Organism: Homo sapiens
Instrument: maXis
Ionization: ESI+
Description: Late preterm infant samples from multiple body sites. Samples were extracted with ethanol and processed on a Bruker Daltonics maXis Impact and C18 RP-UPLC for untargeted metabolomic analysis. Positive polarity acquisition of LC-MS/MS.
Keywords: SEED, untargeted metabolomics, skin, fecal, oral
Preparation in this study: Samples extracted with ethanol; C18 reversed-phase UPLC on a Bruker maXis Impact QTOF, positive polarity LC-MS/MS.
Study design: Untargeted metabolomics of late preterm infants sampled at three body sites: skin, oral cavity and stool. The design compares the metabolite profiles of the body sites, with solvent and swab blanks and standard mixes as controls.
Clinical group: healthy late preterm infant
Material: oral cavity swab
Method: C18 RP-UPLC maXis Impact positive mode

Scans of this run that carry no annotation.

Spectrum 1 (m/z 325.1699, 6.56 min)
[215.0168,6.7];
[213.0468,11.4];
[156.9866,100.0];
[155.0075,3.9];
[138.9758,68.4];
[136.9965,32.1];
[110.9817,24.4];
[109.0043,4.1];
[105.0327,6.1];
[98.9826,41.9]

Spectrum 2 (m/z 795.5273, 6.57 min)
[795.5285,100.0];
[793.4598,2.4];
[792.9417,0.7];
[792.4548,0.9];
[365.1328,0.7];
[340.2846,1.1];
[339.2822,7.6];
[227.1164,0.7];
[177.1079,0.6];
[133.0839,0.9]

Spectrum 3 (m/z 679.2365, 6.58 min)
[366.1306,13.6];
[365.1276,62.9];
[339.1039,2.7];
[338.1001,19.4];
[337.0966,100.0]

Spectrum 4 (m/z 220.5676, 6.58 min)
[216.0208,10.3];
[215.0174,100.0];
[197.0077,80.4];
[178.9986,37.4];
[168.9912,14.5];
[160.9860,20.0];
[150.9806,37.6];
[105.0323,98.1];
[95.0475,20.4];
[77.0378,9.4]

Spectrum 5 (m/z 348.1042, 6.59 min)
[215.0165,25.6];
[197.0074,30.1];
[178.9970,17.7];
[165.0778,11.8];
[164.0757,21.7];
[163.0713,33.4];
[149.0558,28.7];
[107.0367,7.5];
[106.0341,37.2];
[105.0311,100.0]

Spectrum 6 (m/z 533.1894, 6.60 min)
[521.1372,11.1];
[504.1302,32.0];
[503.1267,100.0];
[399.1018,10.1];
[363.1224,9.4];
[362.1193,78.8];
[215.0170,11.7];
[197.0070,8.4];
[163.0714,74.3];
[105.0315,97.2]

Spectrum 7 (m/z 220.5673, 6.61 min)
[215.0175,100.0];
[198.0108,10.2];
[197.0070,92.7];
[178.9971,50.2];
[168.9915,10.3];
[160.9866,10.5];
[150.9806,21.2];
[106.0366,10.6];
[105.0320,99.8];
[95.0477,17.3]

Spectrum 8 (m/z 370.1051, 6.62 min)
[253.0076,20.1];
[212.9807,5.2];
[209.0178,8.9];
[191.0115,5.4];
[164.0742,5.7];
[163.0712,45.1];
[150.9805,6.4];
[106.0350,8.3];
[105.0315,100.0];
[95.0486,8.6]

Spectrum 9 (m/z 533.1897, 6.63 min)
[521.1358,11.2];
[504.1296,31.2];
[503.1258,100.0];
[399.1030,9.9];
[362.1193,71.7];
[215.0169,14.6];
[197.0068,8.9];
[164.0744,9.2];
[163.0710,77.8];
[105.0315,98.2]

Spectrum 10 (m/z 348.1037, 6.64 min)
[215.0157,32.9];
[197.0070,22.2];
[178.9985,19.3];
[165.0741,5.7];
[164.0745,9.1];
[163.0709,13.2];
[160.9877,6.0];
[149.0565,23.6];
[106.0343,17.8];
[105.0316,100.0]

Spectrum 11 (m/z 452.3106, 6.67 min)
[317.1885,24.6];
[255.1523,13.9];
[217.1020,20.9];
[173.0755,15.7];
[163.1290,41.3];
[157.0816,22.4];
[155.0662,100.0];
[145.1187,28.4];
[111.0414,14.7];
[89.0587,18.9]

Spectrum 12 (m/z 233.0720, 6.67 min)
[216.0183,7.9];
[215.0174,100.0];
[198.0100,4.6];
[197.0071,58.5];
[179.9978,7.1];
[178.9967,28.8];
[161.9918,5.3];
[160.9879,13.3];
[106.0352,4.3];
[105.0310,66.9]

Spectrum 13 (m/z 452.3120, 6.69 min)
[317.1885,22.3];
[255.1535,10.6];
[217.1017,13.1];
[173.0765,14.0];
[163.1284,40.2];
[157.0822,21.7];
[155.0661,100.0];
[145.1190,28.1];
[111.0421,13.0];
[89.0586,21.6]

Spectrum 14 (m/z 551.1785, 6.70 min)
[193.0810,7.6];
[150.0594,10.6];
[149.0560,100.0];
[105.0315,11.1]

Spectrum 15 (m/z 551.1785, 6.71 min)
[193.0810,7.1];
[163.0715,2.0];
[150.0594,9.5];
[149.0559,100.0];
[105.0314,10.3]

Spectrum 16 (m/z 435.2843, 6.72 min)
[317.1877,9.2];
[173.0772,16.3];
[163.1283,17.3];
[163.0717,24.0];
[157.0833,19.7];
[155.0666,100.0];
[145.1191,15.0];
[111.0410,18.1];
[105.0304,18.4];
[89.0596,17.0]

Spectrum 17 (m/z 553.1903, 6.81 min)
[553.1906,100.0];
[432.1594,4.5];
[431.1565,16.5];
[334.0914,5.1];
[333.0855,22.2];
[163.0718,11.0];
[150.0590,3.7];
[149.0560,22.6];
[106.0473,3.4];
[105.0309,8.4]

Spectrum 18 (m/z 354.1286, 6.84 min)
[304.0632,2.3];
[303.0630,3.8];
[239.0714,4.7];
[197.0005,3.0];
[164.0739,6.9];
[163.0713,29.3];
[149.0566,4.9];
[106.0354,6.3];
[105.0313,100.0];
[95.0467,4.7]

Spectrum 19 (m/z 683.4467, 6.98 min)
[681.4151,35.7];
[680.9147,69.0];
[680.4128,100.0];
[291.2360,35.1];
[247.2091,58.3];
[177.1147,44.2];
[133.0880,99.9];
[124.0828,25.6];
[121.0665,39.6];
[89.0620,56.4]

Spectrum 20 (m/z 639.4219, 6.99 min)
[637.3887,34.0];
[636.8874,72.4];
[636.3857,100.0];
[291.2361,33.6];
[247.2092,55.7];
[177.1146,43.1];
[133.0880,90.5];
[124.0831,26.2];
[121.0666,42.4];
[89.0619,53.8]

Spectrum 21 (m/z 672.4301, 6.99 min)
[495.2643,24.5];
[451.2376,40.2];
[407.2108,35.6];
[291.2361,48.8];
[247.2092,65.6];
[177.1149,46.8];
[144.0791,27.0];
[133.0882,100.0];
[121.0666,24.8];
[89.0620,63.1]

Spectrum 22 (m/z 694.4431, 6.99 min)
[495.2647,24.7];
[451.2371,31.5];
[407.2094,30.4];
[291.2363,55.2];
[247.2091,71.2];
[177.1146,50.7];
[144.0792,24.4];
[133.0879,100.0];
[121.0665,24.8];
[89.0620,64.3]

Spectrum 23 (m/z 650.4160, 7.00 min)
[495.2640,31.6];
[451.2372,42.8];
[407.2100,38.7];
[291.2358,56.6];
[247.2088,75.7];
[177.1146,50.4];
[144.0791,30.9];
[133.0879,100.0];
[121.0670,35.9];
[89.0621,62.0]

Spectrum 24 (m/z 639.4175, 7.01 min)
[637.3896,32.1];
[636.8875,66.1];
[636.3857,100.0];
[291.2361,24.9];
[247.2092,41.5];
[177.1147,29.5];
[165.0933,16.7];
[133.0878,71.5];
[121.0667,34.5];
[89.0621,45.5]

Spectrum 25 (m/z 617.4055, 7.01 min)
[615.3745,31.2];
[614.8735,64.1];
[614.3715,100.0];
[540.0147,23.5];
[291.2358,19.7];
[247.2092,36.5];
[177.1147,24.3];
[133.0881,63.1];
[121.0667,35.3];
[89.0621,37.0]

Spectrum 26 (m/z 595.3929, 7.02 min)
[593.3613,33.8];
[592.8602,65.9];
[592.3585,100.0];
[291.2368,18.0];
[247.2088,38.0];
[177.1139,24.3];
[165.0931,18.5];
[133.0882,64.4];
[121.0665,37.6];
[89.0622,37.4]

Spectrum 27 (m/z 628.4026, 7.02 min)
[495.2642,28.2];
[451.2375,38.5];
[407.2094,39.0];
[291.2359,51.7];
[247.2092,79.3];
[177.1139,51.5];
[144.0788,24.9];
[133.0878,100.0];
[121.0665,35.3];
[89.0620,70.8]

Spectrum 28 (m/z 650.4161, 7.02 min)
[495.2628,25.4];
[451.2380,39.9];
[407.2102,29.1];
[291.2361,50.2];
[247.2080,78.6];
[177.1141,49.3];
[144.0789,28.4];
[133.0876,100.0];
[121.0663,28.5];
[89.0623,63.6]

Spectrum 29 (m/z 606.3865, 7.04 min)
[495.2625,27.2];
[451.2365,40.0];
[407.2099,39.6];
[291.2351,43.4];
[247.2082,74.8];
[177.1135,48.3];
[165.0924,24.4];
[133.0874,100.0];
[121.0661,48.1];
[89.0617,53.8]

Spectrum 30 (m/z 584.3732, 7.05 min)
[581.3418,34.6];
[495.2631,36.6];
[451.2365,50.3];
[407.2101,39.1];
[291.2349,46.7];
[247.2080,81.3];
[177.1140,56.7];
[133.0875,100.0];
[121.0666,55.6];
[89.0620,77.0]

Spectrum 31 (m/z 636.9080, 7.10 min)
[633.4214,24.1];
[337.1061,60.7];
[291.2328,51.8];
[247.2068,55.9];
[177.1130,45.6];
[165.0914,24.8];
[144.0776,25.0];
[133.0866,100.0];
[121.0652,37.2];
[89.0615,58.7]

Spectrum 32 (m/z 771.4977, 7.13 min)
[771.4991,100.0];
[769.4872,1.3];
[451.2372,1.1];
[305.2508,1.2];
[261.2234,1.3];
[177.1154,2.4];
[166.0929,1.5];
[144.0794,1.2];
[133.0870,4.2];
[89.0622,2.3]

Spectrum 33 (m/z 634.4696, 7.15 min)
[634.4644,30.2];
[617.4459,24.5];
[337.1126,65.1];
[291.2390,82.6];
[247.2120,74.1];
[177.1165,49.1];
[165.0947,26.6];
[133.0897,100.0];
[121.0678,30.9];
[89.0631,52.9]

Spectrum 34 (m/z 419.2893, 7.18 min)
[419.2895,100.0];
[416.7546,0.9];
[371.2250,1.7];
[333.1770,1.2];
[301.1507,3.3];
[293.1435,3.0];
[164.0842,0.9];
[163.0807,6.3];
[142.0642,1.9];
[105.0365,4.2]

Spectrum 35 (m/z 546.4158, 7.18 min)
[529.3896,37.7];
[403.2422,30.2];
[337.1160,23.3];
[291.2402,86.3];
[247.2125,91.6];
[177.1171,35.3];
[165.0957,47.1];
[133.0901,100.0];
[121.0687,65.8];
[89.0630,53.2]

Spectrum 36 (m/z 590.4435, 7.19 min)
[573.4149,23.5];
[291.2404,68.2];
[247.2130,62.4];
[209.1227,17.8];
[177.1170,37.3];
[165.0951,42.2];
[149.0989,17.6];
[133.0896,100.0];
[121.0686,47.4];
[89.0631,59.8]

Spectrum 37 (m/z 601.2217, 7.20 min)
[601.2223,100.0];
[599.3744,6.4];
[479.1832,7.1];
[382.1092,5.1];
[381.1060,21.9];
[365.1462,3.5];
[261.2273,3.0];
[233.0843,20.2];
[133.0894,6.0];
[89.0640,3.8]

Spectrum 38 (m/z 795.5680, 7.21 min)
[795.5688,100.0];
[794.0013,1.0];
[793.5516,3.3];
[792.6230,0.6];
[305.2563,0.6];
[261.2304,0.8];
[177.1168,1.1];
[166.0957,0.7];
[133.0891,2.1];
[89.0632,1.0]

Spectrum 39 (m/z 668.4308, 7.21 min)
[668.4245,100.0];
[666.4937,9.0];
[666.4224,6.8];
[665.9198,9.6];
[665.4918,39.4];
[665.4168,16.7];
[664.4902,10.1];
[261.2280,9.9];
[177.1170,6.9];
[133.0898,16.1]

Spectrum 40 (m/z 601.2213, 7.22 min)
[601.2222,100.0];
[599.3741,4.7];
[480.1845,3.2];
[479.1819,12.0];
[382.1071,3.1];
[381.1049,18.6];
[365.1451,2.9];
[233.0848,16.0];
[133.0897,5.6];
[89.0627,3.0]

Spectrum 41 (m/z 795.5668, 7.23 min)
[795.5680,100.0];
[794.0015,0.7];
[793.5504,1.8];
[792.6195,0.6];
[177.1171,0.7];
[133.0895,1.6];
[89.0631,0.8]

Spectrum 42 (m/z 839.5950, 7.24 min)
[839.5955,100.0];
[837.5753,1.2];
[836.6465,0.7];
[835.6410,0.7];
[177.1166,0.6];
[133.0895,1.8];
[89.0637,1.0]

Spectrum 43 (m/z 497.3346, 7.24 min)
[497.3350,100.0];
[495.8338,2.6];
[495.3249,14.1];
[494.8274,21.7];
[494.3267,27.0];
[277.1034,3.7];
[177.1174,5.6];
[133.0899,13.5];
[121.0699,3.6];
[89.0635,11.8]

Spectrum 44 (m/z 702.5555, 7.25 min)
[702.5556,36.4];
[685.5295,22.2];
[503.3214,8.7];
[365.1453,14.2];
[315.2979,9.1];
[221.1436,17.2];
[177.1160,52.6];
[133.0894,100.0];
[89.0630,50.2];
[85.1048,12.2]

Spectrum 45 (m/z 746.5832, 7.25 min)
[746.5842,57.2];
[730.5600,14.1];
[729.5560,25.7];
[547.3454,7.6];
[221.1426,13.7];
[177.1167,53.7];
[134.0927,7.3];
[133.0895,100.0];
[89.0627,42.4];
[85.1040,8.8]

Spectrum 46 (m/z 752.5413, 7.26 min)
[752.5419,100.0];
[749.9759,1.4];
[749.5266,2.1];
[749.4788,2.1]

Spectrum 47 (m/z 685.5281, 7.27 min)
[683.9305,15.3];
[683.4496,69.6];
[261.2291,10.0];
[221.1431,14.1];
[177.1165,51.4];
[175.1004,7.7];
[133.0889,100.0];
[89.0631,53.6];
[85.1041,12.3];
[71.0890,8.1]

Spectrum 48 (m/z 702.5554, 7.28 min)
[702.5549,49.1];
[686.5330,9.7];
[685.5266,25.7];
[365.1432,9.9];
[315.2986,8.1];
[221.1439,13.8];
[177.1167,63.5];
[133.0893,100.0];
[89.0629,51.5];
[85.1044,14.0]

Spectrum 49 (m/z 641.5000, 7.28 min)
[639.9081,8.7];
[639.4233,64.1];
[261.2275,11.5];
[221.1443,9.3];
[177.1164,51.9];
[149.0649,7.5];
[134.0940,10.4];
[133.0889,100.0];
[89.0628,49.6];
[85.1040,9.9]

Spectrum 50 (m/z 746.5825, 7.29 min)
[746.5825,62.5];
[730.5589,11.8];
[729.5555,28.9];
[315.2982,9.9];
[221.1431,16.8];
[177.1160,56.5];
[133.0891,100.0];
[113.1356,8.9];
[89.0627,46.3];
[85.1045,10.4]

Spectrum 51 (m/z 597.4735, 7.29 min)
[595.3972,92.2];
[381.1034,20.4];
[233.0838,19.5];
[177.1158,45.9];
[163.0788,12.8];
[149.0627,15.7];
[133.0893,100.0];
[89.0632,77.4];
[85.1041,19.3];
[71.0894,10.7]

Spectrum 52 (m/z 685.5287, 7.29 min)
[683.9288,8.1];
[683.4446,30.2];
[682.4281,7.3];
[221.1442,13.8];
[177.1161,56.8];
[133.0895,100.0];
[113.1361,9.3];
[89.0629,50.5];
[87.0471,9.6];
[85.1044,10.0]

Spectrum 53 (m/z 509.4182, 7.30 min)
[507.3438,100.0];
[340.2270,3.9];
[333.1973,6.5];
[327.2089,6.1];
[177.1161,26.9];
[133.0895,56.5];
[89.0625,57.7];
[85.1050,13.8];
[83.0896,3.6];
[71.0893,10.0]

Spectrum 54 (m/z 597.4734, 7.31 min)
[595.3969,33.6];
[415.2656,6.4];
[221.1426,8.8];
[177.1163,38.7];
[133.0895,100.0];
[113.1354,8.3];
[111.1200,7.3];
[89.0634,57.9];
[87.0467,5.8];
[85.1045,17.4]

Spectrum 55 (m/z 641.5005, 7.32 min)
[639.4217,18.2];
[221.1454,10.4];
[177.1165,33.8];
[134.0926,9.6];
[133.0894,100.0];
[117.0944,7.5];
[113.1347,5.7];
[89.0629,59.8];
[85.1047,16.3];
[71.0893,6.4]

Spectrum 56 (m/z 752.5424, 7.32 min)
[752.5422,37.5];
[751.5386,100.0]

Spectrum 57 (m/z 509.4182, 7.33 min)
[507.3438,73.8];
[340.2259,10.3];
[333.1975,8.9];
[327.2109,12.0];
[177.1160,47.5];
[133.0891,99.7];
[89.0630,100.0];
[87.0465,6.8];
[85.1046,21.8];
[71.0903,10.3]

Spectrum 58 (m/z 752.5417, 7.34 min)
[752.5422,37.9];
[751.5388,100.0]

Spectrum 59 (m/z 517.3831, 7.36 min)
[517.3842,100.0];
[177.1166,0.5];
[133.0913,1.5];
[89.0630,1.5]

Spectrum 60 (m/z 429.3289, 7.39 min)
[429.3297,100.0];
[406.7707,0.8];
[406.2682,1.2];
[321.1301,0.8];
[277.1031,1.2];
[251.0855,1.3];
[233.0768,1.2];
[207.0556,0.9];
[133.0907,0.9];
[89.0627,1.4]

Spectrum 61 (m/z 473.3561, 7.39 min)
[473.3571,100.0];
[471.3381,0.8];
[450.2977,0.8];
[318.2143,0.6];
[277.1011,0.7];
[251.0862,1.1];
[177.1174,0.6];
[133.0894,2.1];
[117.0929,1.1];
[89.0626,1.7]

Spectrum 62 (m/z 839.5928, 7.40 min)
[839.5925,100.0];
[837.5765,0.6];
[836.6368,0.6];
[835.6409,0.6];
[177.1165,0.7];
[133.0884,1.1];
[89.0625,0.7]

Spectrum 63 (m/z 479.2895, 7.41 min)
[349.1492,7.8];
[293.0860,9.9];
[275.0743,6.5];
[237.0216,10.4];
[220.0135,9.7];
[219.0102,100.0];
[200.9990,9.8];
[191.0144,18.2];
[137.0031,46.6];
[133.0892,6.8]

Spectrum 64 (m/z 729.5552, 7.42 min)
[727.4731,5.6];
[221.1424,8.6];
[183.2152,13.5];
[177.1156,51.8];
[133.0890,100.0];
[127.1513,5.4];
[117.0945,8.3];
[113.1353,5.6];
[89.0630,54.0];
[85.1040,10.9]

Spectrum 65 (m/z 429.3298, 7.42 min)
[429.3292,100.0];
[427.3143,1.3];
[406.2715,1.5];
[277.1025,2.2];
[274.1856,2.4];
[251.0844,2.4];
[233.0745,1.2];
[161.0697,1.3];
[133.0907,2.2];
[89.0623,1.9]

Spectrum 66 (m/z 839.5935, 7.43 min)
[839.5926,100.0];
[837.5269,0.5];
[836.6434,0.5];
[835.6362,0.5];
[501.2706,1.1];
[177.1146,0.6];
[133.0901,1.6];
[89.0632,0.6]

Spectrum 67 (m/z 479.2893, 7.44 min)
[349.1497,7.1];
[293.0849,8.2];
[275.0745,7.4];
[237.0210,9.6];
[220.0139,8.7];
[219.0106,100.0];
[200.9994,10.2];
[191.0153,17.7];
[137.0033,49.2];
[133.0893,5.8]

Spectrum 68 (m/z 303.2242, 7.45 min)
[155.0745,2.2];
[145.0899,16.4];
[99.0103,5.2];
[90.0307,3.0];
[89.0266,100.0];
[71.0167,27.2]

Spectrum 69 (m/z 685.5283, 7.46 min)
[271.2684,7.9];
[221.1433,8.5];
[183.2153,15.8];
[177.1157,43.1];
[134.0939,8.7];
[133.0892,100.0];
[127.1512,8.4];
[117.0949,9.8];
[89.0630,55.7];
[85.1040,11.1]

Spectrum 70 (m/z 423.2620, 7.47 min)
[237.0584,5.1];
[199.0052,14.8];
[181.9979,4.3];
[180.9943,100.0];
[162.9833,31.9];
[152.9988,38.7];
[134.9877,9.6]

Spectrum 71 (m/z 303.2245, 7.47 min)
[205.0232,2.3];
[155.0755,3.2];
[149.0488,2.2];
[146.0956,2.9];
[145.0905,12.9];
[117.0200,2.6];
[99.0096,4.6];
[89.0268,100.0];
[71.0172,28.8]

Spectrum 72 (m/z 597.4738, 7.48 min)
[442.2350,8.6];
[384.7587,17.9];
[384.2565,43.8];
[330.1080,9.6];
[302.0761,9.7];
[183.2160,11.2];
[177.1166,39.5];
[133.0895,100.0];
[89.0631,65.9];
[85.1042,14.6]

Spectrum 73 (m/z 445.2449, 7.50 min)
[445.2452,40.6];
[443.3467,100.0];
[390.1844,3.3];
[389.1809,18.2];
[343.1736,3.2];
[333.1164,8.7];
[315.1052,13.3];
[259.0408,10.0];
[179.0726,12.6];
[177.0331,3.1]

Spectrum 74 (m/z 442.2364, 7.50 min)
[389.1803,100.0];
[371.1690,15.4];
[343.1728,18.5];
[333.1162,44.0];
[315.1050,68.6];
[287.1093,14.5];
[259.0410,56.6];
[217.9791,16.8];
[180.9942,42.9];
[179.0724,64.6]

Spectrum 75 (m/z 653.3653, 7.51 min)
[442.7384,28.7];
[442.2370,54.9];
[414.2048,45.9];
[386.1726,62.9];
[358.1407,66.8];
[330.1089,95.1];
[302.0766,100.0];
[274.0438,76.6];
[246.0108,45.3];
[184.0778,27.1]

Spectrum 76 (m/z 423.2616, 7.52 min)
[237.0582,4.1];
[199.0050,14.5];
[181.9973,4.4];
[180.9939,100.0];
[162.9832,36.7];
[152.9986,46.7];
[134.9875,12.7]

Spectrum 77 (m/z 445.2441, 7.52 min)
[445.2448,15.1];
[443.3462,100.0];
[389.1806,6.8];
[333.1158,3.0];
[315.1050,4.9];
[259.0403,3.7];
[179.0724,4.8]

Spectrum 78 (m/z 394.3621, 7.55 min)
[377.3322,13.8];
[230.1619,10.0];
[196.1276,9.8];
[195.1273,74.0];
[177.1154,21.7];
[151.1019,27.0];
[133.0888,84.0];
[89.0630,100.0];
[85.1040,29.6];
[71.0889,10.8]

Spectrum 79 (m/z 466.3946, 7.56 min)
[283.1827,11.0];
[252.1727,18.0];
[180.9938,32.4];
[177.1161,25.6];
[152.9973,8.2];
[134.0937,10.0];
[133.0892,74.5];
[89.0632,100.0];
[85.1045,20.0];
[71.0895,11.9]

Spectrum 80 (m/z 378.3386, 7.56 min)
[196.1311,7.4];
[195.1263,29.7];
[177.1169,15.7];
[151.1012,10.4];
[133.0895,56.8];
[107.0735,10.3];
[90.0676,6.3];
[89.0629,100.0];
[85.1042,42.0];
[71.0891,15.4]

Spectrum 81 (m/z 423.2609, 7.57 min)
[237.0575,4.3];
[199.0047,14.7];
[181.9966,3.9];
[180.9935,100.0];
[162.9827,34.7];
[154.0020,2.0];
[152.9982,48.2];
[134.9870,11.8];
[133.0896,2.9];
[89.0626,4.0]

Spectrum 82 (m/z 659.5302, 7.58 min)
[659.5298,12.2];
[642.5025,9.9];
[641.4993,23.0];
[459.2914,14.8];
[271.2688,10.9];
[221.1425,12.8];
[183.2144,22.7];
[177.1161,50.5];
[133.0890,100.0];
[89.0628,57.0]

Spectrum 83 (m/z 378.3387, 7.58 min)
[195.1269,19.7];
[177.1164,10.6];
[151.0999,15.5];
[149.0614,10.9];
[134.0921,7.8];
[133.0898,60.7];
[107.0746,9.7];
[89.0629,100.0];
[85.1048,33.1];
[71.0894,15.7]

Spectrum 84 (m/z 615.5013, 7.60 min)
[597.4715,18.4];
[415.2627,15.6];
[271.2696,8.1];
[221.1430,10.7];
[183.2142,18.5];
[177.1160,45.7];
[134.0923,9.1];
[133.0891,100.0];
[89.0628,54.6];
[85.1045,7.8]

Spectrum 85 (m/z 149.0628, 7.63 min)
[149.0645,13.9];
[106.0399,5.4];
[105.0372,100.0];
[95.0518,28.3];
[77.0420,17.4]

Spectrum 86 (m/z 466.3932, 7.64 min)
[283.1812,12.8];
[195.1265,6.2];
[180.9922,10.9];
[177.1149,27.6];
[161.0683,4.8];
[134.0934,7.0];
[133.0890,100.0];
[89.0628,99.4];
[85.1048,18.5];
[71.0897,11.1]

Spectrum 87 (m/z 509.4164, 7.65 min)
[296.1982,9.4];
[183.2155,13.3];
[177.1158,25.2];
[149.0617,8.4];
[133.0888,100.0];
[117.0932,10.2];
[90.0680,8.6];
[89.0626,85.0];
[85.1044,14.1];
[71.0884,15.4]

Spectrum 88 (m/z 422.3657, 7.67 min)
[239.1535,5.4];
[237.0574,4.8];
[199.0037,18.1];
[181.9973,4.9];
[180.9931,100.0];
[162.9827,37.7];
[152.9982,43.8];
[134.9870,10.0];
[133.0894,16.5];
[89.0623,18.9]

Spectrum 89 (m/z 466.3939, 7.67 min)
[283.1816,18.7];
[239.1546,12.6];
[195.1267,8.4];
[183.2131,9.6];
[180.9943,13.4];
[177.1165,31.6];
[133.0889,80.1];
[95.0891,9.1];
[89.0624,100.0];
[85.1043,24.3]

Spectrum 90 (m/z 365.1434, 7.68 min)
[365.1438,100.0];
[362.7379,11.5];
[277.1051,5.1];
[251.0847,12.4];
[243.1010,11.0];
[215.0278,5.3];
[207.0565,6.7]

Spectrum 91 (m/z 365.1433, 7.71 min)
[365.1436,100.0];
[362.7473,4.8];
[362.2384,4.7];
[243.1072,3.7];
[207.0568,4.6];
[180.9926,4.6];
[163.0777,4.1];
[105.0373,4.9]

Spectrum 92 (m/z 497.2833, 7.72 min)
[497.2835,100.0];
[495.5781,2.1];
[494.5763,9.1];
[442.2241,3.4];
[441.2192,13.7];
[395.2111,4.3];
[367.1446,2.3];
[177.1155,2.2];
[133.0889,3.5];
[89.0632,4.3]

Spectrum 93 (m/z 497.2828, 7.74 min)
[497.2821,100.0];
[495.5799,3.3];
[494.5775,8.6];
[442.2166,2.8];
[441.2178,12.6];
[395.2082,4.5];
[283.1814,3.0];
[177.1163,3.3];
[133.0896,5.9];
[89.0622,4.3]

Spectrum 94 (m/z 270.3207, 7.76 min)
[270.3199,100.0];
[141.0724,5.1];
[105.0340,4.5];
[85.1042,14.6]

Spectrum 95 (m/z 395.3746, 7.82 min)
[395.3751,67.9];
[173.1349,25.6];
[159.1197,100.0];
[157.1033,21.4];
[147.1196,53.1];
[145.1038,95.3];
[133.1038,42.0];
[131.0873,25.6];
[95.0880,33.4];
[81.0726,26.7]

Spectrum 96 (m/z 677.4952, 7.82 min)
[677.4954,100.0];
[675.4672,2.1];
[631.4020,0.8];
[367.1456,1.0];
[366.1468,6.3];
[365.1429,39.9];
[338.1147,2.7];
[337.1117,17.7];
[184.0749,1.3]

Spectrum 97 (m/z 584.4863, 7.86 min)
[584.4792,11.5];
[567.4647,19.7];
[558.0255,14.5];
[371.2343,26.6];
[270.3203,23.9];
[227.1332,10.8];
[197.2302,11.5];
[177.1149,46.6];
[133.0889,100.0];
[89.0628,67.1]

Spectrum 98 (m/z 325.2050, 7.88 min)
[325.2084,23.6];
[269.1403,5.6];
[251.0847,3.1];
[207.0594,3.9];
[187.2318,6.8];
[186.2249,100.0];
[184.2094,5.6];
[85.1049,2.7]

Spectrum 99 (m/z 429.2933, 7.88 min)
[427.3478,62.9];
[226.0851,10.5];
[225.0797,100.0];
[207.0686,14.5];
[197.0843,53.3];
[180.0757,9.6];
[179.0734,79.2];
[151.0775,75.8];
[125.0990,30.1];
[125.0614,10.6]

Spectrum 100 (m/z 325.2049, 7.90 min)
[325.2050,37.1];
[215.0228,3.5];
[207.0588,3.8];
[197.0143,4.2];
[187.2264,16.1];
[186.2245,100.0];
[184.2083,9.6];
[137.0008,3.3];
[109.0090,3.9]

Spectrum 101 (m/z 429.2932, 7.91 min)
[427.3494,100.0];
[226.0852,9.1];
[225.0790,52.9];
[207.0675,12.6];
[198.0889,6.2];
[197.0842,16.3];
[179.0732,45.3];
[151.0784,53.2];
[125.0983,23.4];
[107.0865,6.4]

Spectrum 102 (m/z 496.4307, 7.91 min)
[494.5764,100.0];
[493.3378,10.9];
[479.4034,9.6];
[283.1801,31.0];
[261.1186,11.7];
[177.1151,18.8];
[154.0913,14.6];
[142.0872,9.3];
[133.0884,47.9];
[89.0626,32.9]

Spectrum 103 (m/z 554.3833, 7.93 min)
[554.3842,100.0];
[552.3749,2.3];
[551.8828,2.6];
[551.3774,5.8];
[505.3420,1.9];
[389.2603,2.5];
[313.2055,1.5];
[175.1356,1.4];
[133.0871,2.6];
[117.0913,2.3]

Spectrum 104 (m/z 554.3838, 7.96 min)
[554.3837,100.0];
[552.3814,1.5];
[551.8821,5.7];
[551.3771,6.3];
[505.3431,1.8];
[447.2941,2.3];
[389.2621,1.4];
[177.1148,1.9];
[133.0879,3.6];
[89.0633,2.0]

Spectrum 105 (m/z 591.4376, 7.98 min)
[591.4426,3.6];
[589.4413,59.7];
[429.3807,3.6];
[413.3777,5.3];
[412.3731,29.8];
[411.3701,100.0];
[393.3608,2.5]

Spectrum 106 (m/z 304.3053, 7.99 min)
[304.3043,100.0];
[89.0240,4.9];
[80.0521,12.0]

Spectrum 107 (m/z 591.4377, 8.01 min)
[589.4396,21.9];
[429.3805,3.8];
[413.3755,5.0];
[412.3730,32.0];
[411.3693,100.0]

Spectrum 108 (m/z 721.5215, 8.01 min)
[721.5210,100.0];
[719.4637,0.8];
[480.2769,0.5];
[409.2988,0.6];
[307.2687,1.0];
[184.0746,1.0];
[133.0874,1.4]

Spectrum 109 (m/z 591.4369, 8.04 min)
[591.4429,3.5];
[589.4403,40.0];
[429.3815,3.9];
[413.3752,4.1];
[412.3731,34.7];
[411.3693,100.0]

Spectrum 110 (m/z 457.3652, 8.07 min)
[457.3587,100.0];
[455.3601,87.3];
[439.3664,16.8];
[437.3469,11.7];
[422.3586,14.0];
[421.3536,37.2];
[403.3409,5.8];
[215.1455,4.9];
[193.1599,4.0];
[121.1031,4.0]

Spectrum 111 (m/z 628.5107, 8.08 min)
[628.5109,26.1];
[625.0446,27.9];
[611.4809,33.5];
[325.2071,24.5];
[241.2578,15.9];
[197.2318,16.3];
[177.1138,68.7];
[133.0879,100.0];
[89.0624,64.4];
[85.1037,19.7]

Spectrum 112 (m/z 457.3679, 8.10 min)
[455.3595,100.0];
[439.3664,18.5];
[437.3499,20.1];
[422.3538,19.5];
[421.3555,58.2];
[403.3438,5.8];
[215.1458,8.8];
[193.1613,7.4];
[187.1527,5.8];
[175.1500,5.7]

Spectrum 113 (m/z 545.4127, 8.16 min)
[545.4124,100.0];
[543.3885,1.6];
[543.3239,1.3];
[338.1162,2.5];
[337.1107,6.9];
[289.2575,1.1];
[233.0842,2.1];
[227.1349,1.2];
[149.0570,1.1];
[133.0891,1.3]

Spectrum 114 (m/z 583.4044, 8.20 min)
[583.4041,100.0];
[580.8981,1.9];
[580.3895,2.5];
[563.3804,1.7];
[505.3436,1.9];
[447.3002,1.6];
[389.2597,2.3];
[262.9991,1.9];
[180.9905,1.6];
[117.0943,2.4]

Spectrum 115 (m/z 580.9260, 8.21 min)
[449.1999,7.8];
[319.0625,14.4];
[264.0022,8.8];
[262.9987,100.0];
[244.9882,16.0];
[237.0552,7.9];
[235.0038,36.2];
[219.0087,7.4];
[199.0025,7.5];
[180.9922,45.9]

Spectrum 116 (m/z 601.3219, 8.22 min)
[601.3222,100.0];
[545.2581,15.3];
[527.2473,14.5];
[501.2678,4.5];
[499.2530,10.4];
[471.1835,9.6];
[316.1051,4.6];
[315.1020,36.1];
[259.0381,14.4];
[179.0703,11.4]

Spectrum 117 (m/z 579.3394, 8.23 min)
[319.0627,14.1];
[264.0023,9.0];
[262.9989,100.0];
[244.9880,18.6];
[237.0558,9.2];
[235.0034,31.7];
[219.0079,8.1];
[216.9932,7.4];
[199.0031,8.5];
[180.9923,43.6]

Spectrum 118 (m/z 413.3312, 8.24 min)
[413.3275,100.0];
[411.4815,14.1];
[411.3216,5.0];
[410.4823,22.5];
[105.0360,6.3];
[95.0866,4.5]
